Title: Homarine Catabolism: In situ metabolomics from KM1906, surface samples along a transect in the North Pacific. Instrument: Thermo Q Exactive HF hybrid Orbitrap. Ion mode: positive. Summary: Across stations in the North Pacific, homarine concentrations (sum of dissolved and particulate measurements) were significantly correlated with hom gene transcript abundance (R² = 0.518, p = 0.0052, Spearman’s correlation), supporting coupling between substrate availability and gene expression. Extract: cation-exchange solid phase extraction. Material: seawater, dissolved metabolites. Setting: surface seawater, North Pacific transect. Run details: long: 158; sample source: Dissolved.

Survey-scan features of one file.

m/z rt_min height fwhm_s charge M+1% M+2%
61.040 0.07 1.3e6 4 - - -
60.045 0.07 9.9e5 3 - - -
102.092 0.07 8.0e5 6 - - -
228.069 0.07 7.7e5 10 1 13 -
89.035 0.07 5.3e5 6 - - -
210.058 0.07 4.8e5 6 - - -
230.085 0.07 1.9e5 7 - - -
75.056 0.07 1.7e5 6 - - -
213.078 0.07 1.5e5 6 - - -
226.054 0.07 1.3e5 6 - - -
84.045 0.07 9.6e4 6 - - -
113.108 0.08 1.8e8 3 - - -
74.097 0.08 1.1e8 3 1 4 -
111.092 0.08 1.0e8 3 1 6 -
139.123 0.08 5.6e7 3 - - -
157.134 0.08 4.6e7 3 - - -
96.081 0.08 3.8e7 3 - - -
88.076 0.08 2.6e7 3 1 4 -
132.102 0.08 2.0e7 3 - - -
114.092 0.08 1.6e7 3 1 7 -
116.107 0.08 1.4e7 3 - - -
231.116 0.08 1.0e7 4 1 11 5
98.097 0.08 9.3e6 3 - - -
112.076 0.08 8.6e6 3 1 8 -
159.149 0.08 8.5e6 3 - - -
215.093 0.08 8.0e6 6 1 4 4
100.113 0.08 6.4e6 3 - - -
70.066 0.08 6.3e6 3 - - -
118.065 0.08 6.0e6 7 1 8 -
259.148 0.08 5.9e6 4 1 13 7
158.165 0.08 4.8e6 3 - - -
130.086 0.08 4.1e6 3 - - -
116.127 0.08 3.9e6 4 - - -
87.092 0.08 3.1e6 8 - - -
102.128 0.08 2.9e6 3 - - -
131.118 0.08 2.7e6 8 1 8 -
97.077 0.08 2.2e6 3 - - -
156.150 0.08 1.7e6 3 - - -
140.107 0.08 1.6e6 3 - - -
94.066 0.08 1.2e6 3 - - -
86.061 0.08 1.2e6 4 - - -
144.138 0.08 1.0e6 3 - - -
100.051 0.08 9.7e5 3 - - -
90.092 0.08 8.1e5 3 - - -
142.123 0.08 7.3e5 3 - - -
80.050 0.08 7.1e5 6 - - -
99.092 0.08 6.3e5 4 - - -
125.108 0.08 3.8e5 3 - - -
227.362 0.08 3.2e5 7 - - -
84.081 0.08 3.0e5 4 - - -
73.078 0.08 2.0e5 3 - - -
128.144 0.08 1.9e5 4 - - -
122.097 0.08 1.7e5 5 - - -
109.076 0.08 1.6e5 4 - - -
89.073 0.08 1.3e5 5 - - -
236.074 0.08 1.2e5 6 - - -
72.081 0.10 5.4e7 4 1 5 -
85.077 0.10 1.1e6 6 - - -
128.954 0.10 9.7e5 5 - - -
62.982 0.10 1.9e5 5 - - -
273.127 0.10 1.6e5 5 - - -
99.056 0.10 1.1e5 5 - - -
89.108 0.12 9.3e5 11 - - -
93.022 0.12 1.3e5 24 - - -
107.967 0.12 1.3e5 6 - - -
91.042 0.12 9.5e4 11 - - -
383.400 0.13 2.2e5 13 1 32 -
88.096 0.13 1.1e5 5 - - -
108.081 0.13 1.0e5 23 - - -
363.088 0.15 9.6e4 11 - - -
397.166 0.15 9.5e4 6 - - -
367.094 0.15 8.6e4 10 - - -
339.265 0.16 4.2e5 87 1 22 -
194.085 0.16 3.4e5 86 1 13 -
520.356 0.16 2.4e5 17 - - -
257.153 0.16 9.5e4 31 - - -
284.197 0.19 4.7e5 61 1 16 -
324.077 0.19 3.3e5 20 - - -
341.104 0.21 8.3e5 86 1 7 -
112.062 0.21 8.8e4 27 - - -
521.359 0.21 8.6e4 14 1 21 -
296.046 0.24 4.2e6 86 1 4 -
269.035 0.32 3.7e5 86 - - -
131.118 0.33 6.3e5 27 - - -
88.113 0.37 1.4e5 112 - - -
81.045 0.37 7.9e4 19 - - -
84.064 0.38 1.5e5 15 - - -
286.117 0.52 1.1e5 75 - - -
125.071 0.54 1.9e5 31 - - -
128.954 0.60 3.1e5 67 - - -
125.071 0.63 1.8e5 8 - - -
125.071 0.75 1.8e5 6 - - -
112.062 0.75 1.3e5 16 - - -
131.118 0.78 4.4e5 138 - - -
112.076 0.78 2.2e5 14 - - -
98.097 0.80 2.1e5 151 - - -
125.071 0.85 2.1e5 42 - - -
141.114 1.33 8.0e4 79 - - -
647.459 1.46 1.3e5 6 1 50 -
460.270 1.52 1.2e6 10 1 29 6
432.238 1.52 1.2e6 11 1 29 5
415.212 1.52 8.1e5 10 1 27 4
473.265 1.52 1.1e5 9 1 30 -
119.086 1.52 9.0e4 15 - - -
236.113 1.58 6.1e5 8 1 11 -
159.065 1.58 2.3e5 8 1 9 -
264.144 1.58 9.5e4 9 - - -
316.212 1.60 4.5e5 11 1 18 -
191.128 1.61 1.4e5 8 - - -
259.148 1.63 1.4e6 13 1 13 5
234.077 1.63 2.9e5 115 - - -
367.094 1.63 1.5e5 10 - - -
183.078 1.64 3.1e5 7 - - -
112.062 1.64 1.7e5 14 - - -
163.075 1.64 1.6e5 12 1 14 -
101.060 1.64 1.6e5 12 - - -
98.985 1.64 1.5e5 8 - - -
107.071 1.64 1.2e5 3 - - -
239.128 1.64 1.1e5 9 - - -
181.122 1.64 8.9e4 12 - - -
158.154 1.66 1.8e5 13 - - -
191.164 1.66 1.1e5 8 - - -
111.081 1.66 9.5e4 9 - - -
202.144 1.66 9.1e4 10 - - -
199.181 1.67 8.7e5 10 1 12 -
171.102 1.67 1.0e5 8 - - -
188.128 1.67 9.6e4 8 - - -
109.065 1.67 8.9e4 10 - - -
217.107 1.69 4.6e5 7 1 10 -
207.159 1.69 2.7e5 7 1 12 -
234.134 1.69 1.9e5 8 - - -
224.186 1.69 1.6e5 7 - - -
153.091 1.69 1.2e5 15 - - -
169.086 1.69 1.2e5 8 - - -
173.081 1.69 1.0e5 8 - - -
362.170 1.69 9.5e4 8 - - -
147.102 1.69 8.4e4 6 - - -
300.217 1.69 8.3e4 8 1 21 -
262.165 1.69 8.1e4 10 - - -
95.050 1.71 1.3e5 14 - - -
180.159 1.72 4.1e6 7 1 10 -
149.060 1.72 1.1e6 7 1 11 -
211.097 1.72 5.1e5 7 - - -
89.060 1.72 5.1e5 7 - - -
208.191 1.72 4.2e5 7 1 11 -
130.086 1.72 2.9e5 8 1 7 -
105.034 1.72 2.5e5 7 - - -
144.138 1.72 2.2e5 7 - - -
256.155 1.72 1.7e5 7 - - -
101.097 1.72 1.2e5 6 - - -
228.123 1.72 1.1e5 7 - - -
83.086 1.72 1.1e5 7 - - -
346.223 1.72 9.8e4 13 - - -
97.065 1.72 9.4e4 11 - - -
163.133 1.74 1.4e7 7 1 9 1
107.071 1.74 1.3e6 7 1 4 -
251.185 1.74 3.0e5 7 1 14 -
91.055 1.74 1.0e5 38 - - -
115.076 1.74 1.0e5 12 - - -
123.117 1.74 8.7e4 14 - - -
230.085 1.75 2.7e5 7 1 10 -
204.102 1.75 1.6e5 8 - - -
169.122 1.75 1.5e5 11 - - -
170.027 1.75 9.1e4 13 - - -
92.037 1.77 8.4e5 336 - - -
275.143 1.77 4.4e5 7 1 15 -
212.074 1.77 1.6e5 17 - - -
155.107 1.77 1.4e5 13 - - -
213.160 1.77 1.2e5 9 - - -
130.123 1.77 1.1e5 8 - - -
95.086 1.77 9.8e4 28 - - -
171.149 1.78 5.3e6 8 1 10 -
198.185 1.78 1.3e6 11 1 14 -
149.117 1.78 6.0e5 6 1 7 11
73.065 1.78 4.5e5 7 1 5 -
130.159 1.78 1.8e5 119 - - -
166.144 1.78 1.5e5 5 - - -
183.102 1.78 1.3e5 11 - - -
109.102 1.78 1.3e5 15 - - -
246.170 1.78 1.1e5 6 - - -
179.128 1.78 8.2e4 5 - - -
89.072 1.78 8.0e4 10 - - -
196.170 1.80 2.4e6 10 1 12 -
194.154 1.81 3.0e5 10 1 12 18
172.133 1.81 1.3e5 27 - - -
225.196 1.81 1.3e5 12 - - -
179.064 1.81 8.6e4 12 - - -
102.092 1.83 1.6e5 52 - - -
156.138 1.83 1.5e5 16 - - -
264.069 1.83 1.2e5 6 - - -
141.091 1.83 9.7e4 7 - - -
184.170 1.84 1.7e7 10 1 12 1
210.170 1.84 2.7e5 8 - - -
117.091 1.84 1.1e5 9 - - -
193.144 1.86 6.1e5 7 1 10 -
142.123 1.86 3.2e5 16 1 11 -
136.076 1.86 1.1e5 8 - - -
238.201 1.86 1.0e5 7 - - -
229.191 1.86 1.0e5 7 - - -
229.228 1.86 1.0e5 10 - - -
